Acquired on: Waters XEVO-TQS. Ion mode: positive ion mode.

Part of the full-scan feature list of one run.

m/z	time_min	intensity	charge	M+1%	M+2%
260.459	7.90	1.3e8	-	-	-
265.060	7.90	1.3e8	-	-	-
409.364	7.90	1.3e8	2	54	-
333.370	8.01	1.3e8	-	-	-
333.244	8.04	1.3e8	-	-	-
333.118	8.04	1.3e8	-	-	-
333.055	8.04	1.3e8	-	-	-
332.992	8.04	1.3e8	-	-	-
332.803	8.04	1.3e8	-	-	-
359.710	8.07	1.3e8	-	-	-
333.181	8.07	1.3e8	-	-	-
332.929	8.07	1.3e8	-	-	-
332.866	8.07	1.3e8	-	-	-
333.307	8.07	1.3e8	-	-	-
333.496	8.07	1.3e8	-	-	-
333.433	8.07	1.3e8	-	-	-
360.655	8.07	1.3e8	-	-	-
304.131	8.11	1.3e8	-	-	-
304.194	8.11	1.3e8	-	-	-
304.257	8.11	1.3e8	2	60	-
304.320	8.11	1.3e8	2	56	-
304.446	8.11	1.3e8	2	57	-
304.509	8.11	1.3e8	2	57	-
304.383	8.11	1.3e8	2	55	-
304.068	8.11	1.3e8	-	-	-
303.753	8.11	1.3e8	-	-	-
303.816	8.11	1.3e8	-	-	-
303.879	8.11	1.3e8	-	-	-
303.942	8.11	1.3e8	-	-	-
304.005	8.11	1.3e8	-	-	-
361.601	8.11	1.3e8	-	-	-
333.622	8.11	1.3e8	-	-	-
333.559	8.11	1.3e8	-	-	-
361.159	8.11	1.3e8	-	-	-
361.222	8.11	1.3e8	-	-	-
361.285	8.11	1.3e8	-	-	-
360.844	8.11	1.3e8	-	-	-
360.907	8.11	1.3e8	-	-	-
360.970	8.11	1.3e8	-	-	-
361.096	8.11	1.3e8	-	-	-
361.475	8.11	1.3e8	-	-	-
361.538	8.11	1.3e8	-	-	-
361.348	8.11	1.3e8	-	-	-
361.412	8.11	1.3e8	-	-	-
361.033	8.11	1.3e8	-	-	-
360.781	8.11	1.3e8	-	-	-
360.718	8.11	1.3e8	-	-	-
304.572	8.14	1.3e8	2	59	-
333.685	8.34	1.3e8	-	-	-
131.703	8.44	1.3e8	-	-	-
361.601	8.84	1.3e8	-	-	-
359.647	8.97	1.3e8	-	-	-
303.690	9.11	1.3e8	-	-	-
361.601	9.61	1.3e8	-	-	-
303.753	10.14	1.3e8	-	-	-
361.601	10.38	1.3e8	-	-	-
303.753	10.55	1.3e8	-	-	-
361.601	10.75	1.3e8	-	-	-
304.509	10.78	1.3e8	-	-	-
303.816	11.01	1.3e8	-	-	-
304.068	11.31	1.3e8	-	-	-
360.907	11.38	1.3e8	-	-	-
361.033	11.38	1.3e8	-	-	-
361.096	11.38	1.3e8	-	-	-
361.475	11.38	1.3e8	-	-	-
361.348	11.38	1.3e8	-	-	-
333.244	12.02	1.3e8	-	-	-
333.370	12.02	1.3e8	-	-	-
359.836	12.18	1.3e8	-	-	-
303.942	13.02	1.3e8	-	-	-
361.601	13.02	1.3e8	2	36	-
458.260	13.09	1.3e8	-	-	-
458.449	13.09	1.3e8	2	66	-
458.197	13.09	1.3e8	-	-	-
458.512	13.09	1.3e8	2	60	-
458.575	13.09	1.3e8	2	65	-
458.638	13.09	1.3e8	2	66	-
458.323	13.09	1.3e8	2	73	-
458.386	13.09	1.3e8	2	63	-
458.071	13.09	1.3e8	-	-	-
458.134	13.09	1.3e8	-	-	-
457.819	13.09	1.3e8	-	-	-
457.882	13.09	1.3e8	-	-	-
457.945	13.09	1.3e8	-	-	-
458.008	13.09	1.3e8	-	-	-
486.614	13.12	1.3e8	2	51	-
486.299	13.12	1.3e8	2	67	-
486.173	13.12	1.3e8	2	95	-
486.425	13.12	1.3e8	2	54	-
486.110	13.12	1.3e8	1	51	-
486.047	13.12	1.3e8	1	51	-
486.551	13.12	1.3e8	2	51	-
486.236	13.15	1.3e8	2	85	-
486.362	13.15	1.3e8	2	57	-
486.488	13.15	1.3e8	2	50	-
303.879	13.29	1.3e8	-	-	-
303.942	13.29	1.3e8	-	-	-
304.509	13.35	1.3e8	2	37	-
303.816	13.39	1.3e8	-	-	-
303.942	13.52	1.3e8	-	-	-
